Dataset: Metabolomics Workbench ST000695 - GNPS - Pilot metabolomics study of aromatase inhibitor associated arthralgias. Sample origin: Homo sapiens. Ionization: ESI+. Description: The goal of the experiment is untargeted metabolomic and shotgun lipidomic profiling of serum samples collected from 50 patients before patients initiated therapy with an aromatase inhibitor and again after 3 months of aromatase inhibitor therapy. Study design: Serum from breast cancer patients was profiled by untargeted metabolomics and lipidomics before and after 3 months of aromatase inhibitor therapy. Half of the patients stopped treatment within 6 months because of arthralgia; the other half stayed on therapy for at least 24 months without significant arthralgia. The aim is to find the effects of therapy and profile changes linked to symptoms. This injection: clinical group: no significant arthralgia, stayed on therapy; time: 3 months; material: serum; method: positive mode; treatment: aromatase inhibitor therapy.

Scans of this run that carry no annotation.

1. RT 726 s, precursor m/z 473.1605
m/e  I(rel)
473.1552  27.3
279.0935  20.6
237.0829  100.0
195.0359  96.2
116.9680  18.4
59.0633  27.2

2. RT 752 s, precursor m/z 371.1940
m/e  I(rel)
353.0460  7.2
329.0078  27.7
310.9934  30.2
268.9496  12.2
268.2621  6.5
195.0359  100.0
184.8560  4.5
134.9795  4.3
116.9683  44.7
59.0632  18.8

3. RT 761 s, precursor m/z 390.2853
m/e  I(rel)
373.3123  4.8
372.2789  5.0
372.0577  40.2
355.2849  5.9
354.2632  10.1
196.0398  96.8
195.0364  100.0
134.9787  6.3
117.9720  13.6
116.9684  39.9

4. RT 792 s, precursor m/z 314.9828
m/e  I(rel)
314.9799  9.7
298.2912  10.9
298.2712  13.0
297.2068  11.6
297.1910  11.6
284.9605  24.1
280.2386  21.1
279.2298  12.6
274.9601  13.9
254.9738  83.1
239.2355  11.0
237.0339  10.3
232.9925  100.0
217.0168  18.6
195.0112  9.4
149.0604  10.8
148.9891  9.7
59.0622  13.2

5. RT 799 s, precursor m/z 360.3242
m/e  I(rel)
360.3231  100.0
343.1543  9.5
343.1027  4.9
342.2258  7.7
325.1156  9.9
324.2169  13.1
318.9714  4.8
249.1859  6.1
217.0179  4.0
163.0751  76.5
145.0509  10.7
127.0387  8.8
105.0348  14.1
85.0297  5.0

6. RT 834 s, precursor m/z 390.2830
m/e  I(rel)
390.2870  7.6
373.3098  4.8
372.0581  43.1
355.2850  4.6
354.2644  10.4
196.0394  100.0
195.0360  97.5
134.9791  6.0
117.9711  14.5
116.9682  42.3

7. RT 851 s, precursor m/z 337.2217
m/e  I(rel)
279.0935  100.0
277.0313  14.2
276.9517  5.8
254.9738  13.1
232.9647  4.3
216.9483  5.4
201.0472  21.5
195.0351  6.1
143.1189  15.9
59.0631  29.8

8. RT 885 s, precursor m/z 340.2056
m/e  I(rel)
340.2101  100.0
323.2054  5.8
322.2314  1.0
322.2027  4.6
305.2461  1.3
305.1978  1.3
299.0222  2.5
282.0966  1.0
265.1798  2.9
247.1901  0.9
247.1689  2.7
238.9996  8.1
220.0244  0.8
217.0184  5.6
195.0383  0.8
131.0816  0.7
98.9763  2.8
59.0642  2.8

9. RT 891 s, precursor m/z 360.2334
m/e  I(rel)
360.2377  26.6
343.1512  15.8
343.0988  9.4
342.2261  12.2
325.1129  15.2
324.2180  15.9
318.9687  7.6
306.2095  4.1
249.1883  4.7
217.0178  7.5
163.0751  100.0
145.0495  14.9
127.0397  10.7
105.0345  20.8
85.0302  7.6

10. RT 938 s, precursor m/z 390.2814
m/e  I(rel)
373.3134  4.0
372.0591  41.6
355.2881  7.3
354.2628  10.3
279.2311  4.1
196.0393  100.0
195.0361  97.9
134.9792  5.7
117.9717  16.0
116.9682  43.1

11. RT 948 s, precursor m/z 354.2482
m/e  I(rel)
354.2455  74.7
337.2209  100.0
336.1772  25.0
319.2646  9.7
319.2232  9.7
312.9708  58.5
309.2294  17.8
294.0083  24.0
279.1587  10.4
261.1717  11.3
233.9877  14.9
175.1337  47.3
163.1382  7.9
146.8728  7.1
117.0911  9.7
103.0759  45.4
87.0459  35.9
59.0528  37.4

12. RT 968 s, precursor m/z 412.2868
m/e  I(rel)
395.2655  26.1
395.2328  4.6
371.1636  4.8
352.0453  6.8
310.9779  11.3
293.0062  17.1
250.9944  8.0
232.9847  15.8
218.0214  96.3
217.0184  100.0
195.0347  7.8
87.0445  6.1

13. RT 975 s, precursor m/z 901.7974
m/e  I(rel)
901.8002  100.0
884.7833  5.7
884.7437  2.1
604.5450  9.2
603.5309  7.4
602.5168  24.5
601.5148  10.0

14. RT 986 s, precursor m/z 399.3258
m/e  I(rel)
399.3260  100.0
382.3721  8.7
382.2507  3.2
382.2162  4.0
381.3131  20.2
381.2242  3.2
381.2037  2.0
339.1566  3.7
339.0813  5.2
338.9627  43.6
299.1633  11.4
296.2953  5.2
256.9651  7.8
217.0169  24.1
199.0715  7.6
195.0328  2.7
173.0972  5.6
59.0632  9.3

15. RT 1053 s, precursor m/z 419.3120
m/e  I(rel)
419.3165  100.0
402.3307  9.9
384.3416  6.8
358.9572  7.5
358.9361  7.0
314.9870  61.7
299.0103  6.0
293.1801  12.2
275.1623  21.7
239.0006  7.2
237.0832  6.8
217.0179  7.6
195.0357  23.8
149.0231  79.5
127.1485  16.7
85.1029  10.0
71.0876  17.1
57.0730  8.0

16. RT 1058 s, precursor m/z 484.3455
m/e  I(rel)
484.3484  100.0
467.3197  41.1
424.1837  3.9
423.9798  5.9
423.9480  2.9
422.1855  13.7
402.1896  2.9
290.1331  3.2
217.1452  7.7
195.0359  4.3
159.1016  6.0
101.0615  19.1
59.0533  2.0

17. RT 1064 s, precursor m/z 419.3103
m/e  I(rel)
419.3131  100.0
384.2247  5.8
359.0266  11.2
358.9428  20.3
333.0025  6.1
314.9851  61.1
299.0024  5.1
298.9390  5.8
293.1697  5.4
275.1668  11.0
254.9837  7.1
237.0827  5.1
232.9716  5.1
195.0363  13.4
149.0241  56.4
127.1485  7.5
85.1040  6.7
71.0877  10.4

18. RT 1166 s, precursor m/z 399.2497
m/e  I(rel)
399.2474  100.0
381.3159  16.4
356.9854  7.9
353.9349  6.2
339.0497  13.9
338.9670  84.4
299.1593  41.0
285.8981  9.0
276.9565  5.2
258.9651  11.8
256.9653  55.4
216.9432  6.2
214.9533  15.3
199.0739  21.3
180.9767  8.6
174.9367  11.1
173.0994  6.7
59.0619  4.8
